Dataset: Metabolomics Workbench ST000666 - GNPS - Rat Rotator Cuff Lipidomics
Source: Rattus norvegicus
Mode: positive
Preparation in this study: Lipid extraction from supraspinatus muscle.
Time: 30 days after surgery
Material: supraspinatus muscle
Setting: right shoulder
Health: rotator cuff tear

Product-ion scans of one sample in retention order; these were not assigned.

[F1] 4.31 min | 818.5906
818.5935|100
800.5839|24
184.0727|16
756.5289|11
759.4625|2
635.4667|1
580.4357|1
816.0081|1

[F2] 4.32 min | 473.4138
237.0841|100
195.0366|92
59.0626|55
415.2144|45
415.3557|45
415.0554|33
413.3362|22
303.0826|22
279.0942|20
339.3053|20
205.1911|19
413.0494|17
269.2225|16
187.1471|14
397.3419|14
213.1615|14
201.0478|14
415.2945|13
416.7070|12
397.0543|12
274.9751|12
265.2104|12
191.1863|12
373.0220|12
390.9648|11
175.1508|11
221.0802|11
257.2243|10
229.1925|9
215.1752|9
331.2582|9
315.1526|8
312.3019|8
217.0166|8
283.0690|8
279.2774|8

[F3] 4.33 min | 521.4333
521.4303|100
195.0344|81
473.3336|34
473.2857|30
237.0799|28
59.0625|27
461.2776|21
431.0417|18
279.0934|16
408.9772|15
473.3907|14
415.0702|14
473.3623|12
299.0633|12
401.2816|11
461.0138|10
473.4201|9
503.3634|8
498.2779|7
461.2955|7
225.0568|7
503.1103|6
184.0754|6
461.2458|6
459.2696|6
460.2691|5
327.2795|5
504.2896|5
279.1572|4
269.0062|4
473.4355|4
473.1041|4
390.9755|4
177.0500|4
223.0604|3
473.1271|3

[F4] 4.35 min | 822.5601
822.5620|100
804.5573|35
606.4528|34
184.0733|17
588.4450|3
763.4890|3
639.4916|2
681.5081|2
412.0505|1
217.0186|1

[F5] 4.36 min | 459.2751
459.2768|100
377.2730|87
395.2849|19
418.3015|5
377.2346|3

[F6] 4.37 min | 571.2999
571.3022|100
377.2736|48
459.2758|46
395.2835|12
269.0043|8
232.9808|7
250.9926|6
437.3309|4
417.2629|4
287.0126|3
148.8882|2
377.0700|2
451.1950|2
511.2195|2
146.8735|2
371.2272|1
554.4384|1
418.3000|1

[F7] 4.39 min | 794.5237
794.5323|100
780.5365|35
611.4647|22
735.4598|21
639.5004|2
762.5040|2
184.0721|2
776.5029|1

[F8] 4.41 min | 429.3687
429.3745|100
371.0553|29
195.0358|16
411.3651|6
329.0080|4
351.1826|4
165.0909|3
310.9972|3
369.1927|2
393.3486|2
352.1901|2
353.0461|2
333.1765|2
268.9495|2
175.1109|2
59.0631|1
411.3918|1
145.1008|1
295.0001|1
255.0911|1
159.1168|1
235.0684|1

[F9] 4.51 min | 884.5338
772.5540|100
385.2750|29
184.0733|9
867.5236|5
849.5125|4

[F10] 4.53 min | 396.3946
59.0631|100
321.3150|64
396.3952|17
149.0227|8
303.3051|6
379.2066|3

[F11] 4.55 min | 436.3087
436.3101|100
394.3005|47
376.2881|31
392.2815|5
396.3948|5
374.2721|5
321.3183|4
417.3391|3
351.2552|3
412.3094|2
309.2003|2
323.2208|2
337.2406|2
149.0232|2
295.1903|2
263.1980|1
352.1985|1
377.2785|1

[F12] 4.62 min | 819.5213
337.2750|100
385.2750|61
184.0732|37
801.5836|15
801.5127|9
760.4650|8
185.0766|8
759.4973|7
679.4770|7
647.5040|7
636.4700|6
361.2751|5
719.5082|4
678.4717|4
761.5908|3

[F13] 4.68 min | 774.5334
756.5276|100
633.5112|92
184.0733|81
615.5002|28
185.0766|9
293.2119|8
772.1097|6
495.4065|4

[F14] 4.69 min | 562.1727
389.0530|100
329.0160|88
407.0598|50
467.1009|44
419.3181|33
347.0268|27
149.0236|26
562.1708|25
419.3399|14
275.1646|11
419.2865|8
268.9781|8
293.1748|7
286.9886|4
419.2228|4
504.3412|3
373.0254|3

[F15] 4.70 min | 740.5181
740.5255|100
329.0171|94
599.5049|67
268.9783|64
347.0260|57
407.0604|54
562.1749|41
389.0544|32
419.3170|26
286.9897|12
467.1108|9
184.0738|8
317.2535|8
562.3907|7
389.0743|7
419.3576|6
562.2970|6
275.1659|5
304.9944|4
352.1896|4
419.2591|3
293.1740|3
723.3136|3

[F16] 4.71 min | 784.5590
784.5597|100
184.0735|18
766.5414|11
740.5248|8
599.5074|7
268.9794|2
562.1757|2
329.0166|1
625.5151|1
347.0260|1
643.5334|1
407.0618|1
740.5846|1
185.0764|1
782.0522|1

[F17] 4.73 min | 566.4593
372.0577|100
566.4535|84
371.0565|49
195.0349|28
196.0387|16
329.0062|13
330.0122|8
311.0026|6
184.0734|5
564.6672|5

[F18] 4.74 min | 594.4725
566.4564|100
372.0585|72
184.0740|53
397.3848|43
371.0542|37
195.0362|25
576.4440|19
196.0396|14
566.0869|9
329.0045|9
566.3494|8
330.0108|8
354.0511|4
312.0030|4
310.9944|4
411.3822|4
566.4109|4
566.5277|3

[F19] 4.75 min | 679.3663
679.3681|100
621.3130|46
594.4531|19
509.1883|14
59.0634|9
621.0465|8
565.2501|8
445.0244|7
603.0300|6
453.1281|5
566.4623|4
621.4001|3
427.0151|3
223.0525|3
279.1182|2
335.1804|2
576.4343|2
342.9162|2
397.0600|2
372.0589|2
371.0552|2
184.0738|2
271.2046|2
621.4969|1
619.1907|1

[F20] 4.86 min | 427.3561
427.3583|100
149.0238|93
165.0906|73
419.3210|40
419.3624|19
275.1617|16
219.1411|10
163.1104|9
419.2474|7
409.3364|7
232.9899|7
399.3664|6
293.1710|6
69.0707|5
229.1614|4
177.0885|4
371.3006|4
203.1079|4
345.2747|4
146.8712|4
151.0777|4
137.0661|3
59.0623|3
217.1587|3
184.0864|3
173.0995|3

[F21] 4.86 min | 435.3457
427.3605|100
165.0905|79
419.3161|44
149.0212|20
203.1051|13
205.1287|10
417.3376|9
163.1102|8
275.1577|7
427.2715|7
241.1812|5
427.3298|5
427.2379|5
151.0742|5
232.9944|5
375.3268|5
191.1057|5
184.0759|5
293.1882|4
195.0369|4
189.0922|4
189.1257|4
419.3543|4
163.0157|3
57.0727|3
352.1880|3
303.2323|3

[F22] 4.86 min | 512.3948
435.3508|100
427.3585|83
512.3996|78
391.3546|40
407.3556|40
419.3554|40
375.3238|33
419.3115|30
449.3690|28
417.3312|27
381.3416|22
373.3496|21
495.3944|20
435.2700|19
495.3722|19
405.3763|16
141.0555|15
153.0561|15
335.3311|13
125.0590|11
477.3674|10
435.2009|10
383.1977|9
379.3570|9
223.1644|9
317.3172|8
495.3363|8
495.4525|8
495.4745|8
421.3578|7
399.3304|7
211.0955|7
209.1203|7
343.3065|6
314.9934|6
494.9487|5

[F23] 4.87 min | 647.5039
647.5052|100
435.3474|48
375.3287|26
427.3604|20
449.3628|18
421.3705|17
407.3470|16
419.3467|13
495.3633|13
381.3337|12
417.3372|11
419.3148|10
512.4199|10
391.3571|9
512.3920|7
495.3872|7
407.3685|6
433.9766|6
335.3386|6
477.3520|6
399.3354|5
391.3206|5
445.0159|4
419.3990|4
219.1390|4
379.3705|4
209.1142|4
165.0865|4
361.2675|4
314.9809|3
512.3763|3
435.3922|3
427.3852|3
153.0913|2
319.3003|2
273.1888|2

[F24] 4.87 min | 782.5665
782.5682|100
780.5542|93
184.0729|36
726.5087|15
647.4962|7
597.4894|6
639.5069|5
647.5315|4
641.5237|3
764.5563|3

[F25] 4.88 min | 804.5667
784.5705|100
782.5705|21
184.0730|16
780.5527|12
599.5020|8
726.5079|4
663.4998|4
784.4622|4
786.5972|4
766.5333|3

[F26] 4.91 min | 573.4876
573.4901|100
415.3587|71
151.0746|10
415.2108|7
191.1060|5
415.3250|4
195.0358|4
177.0894|3
555.4312|3
205.1238|3
274.9774|2

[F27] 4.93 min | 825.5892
825.5852|100
752.5272|49
807.5742|20
184.0730|18
185.0760|2
666.5193|2
573.4940|2

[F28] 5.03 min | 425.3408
385.2750|100
425.3385|36
385.3459|13
367.3372|10

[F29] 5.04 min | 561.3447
446.3742|100
428.3914|52
435.3447|32
512.4009|26
407.3528|20
561.3478|18
519.3351|11
428.3606|10
501.3214|10
449.3646|9
418.3751|8
375.3263|8
391.3542|8
379.3559|7
483.3175|7
385.2710|6
389.3455|5
477.3614|5
495.3731|5
195.0369|5
512.3610|5
425.3409|4
446.3227|4
400.3589|4
389.3348|4
381.3367|3
417.3353|3
512.4351|3
308.3043|3

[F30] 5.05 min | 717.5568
717.5565|100
184.0726|62
561.3486|23
561.4852|22
446.3730|20
428.3926|16
519.3403|11
407.3531|10
512.3973|10
446.4000|8
501.3202|7
435.3457|4
495.3634|4
195.0311|3
391.3483|3
375.3304|3
435.3735|3
483.3265|3
449.3661|2
290.2802|2
417.3351|2
428.3601|2
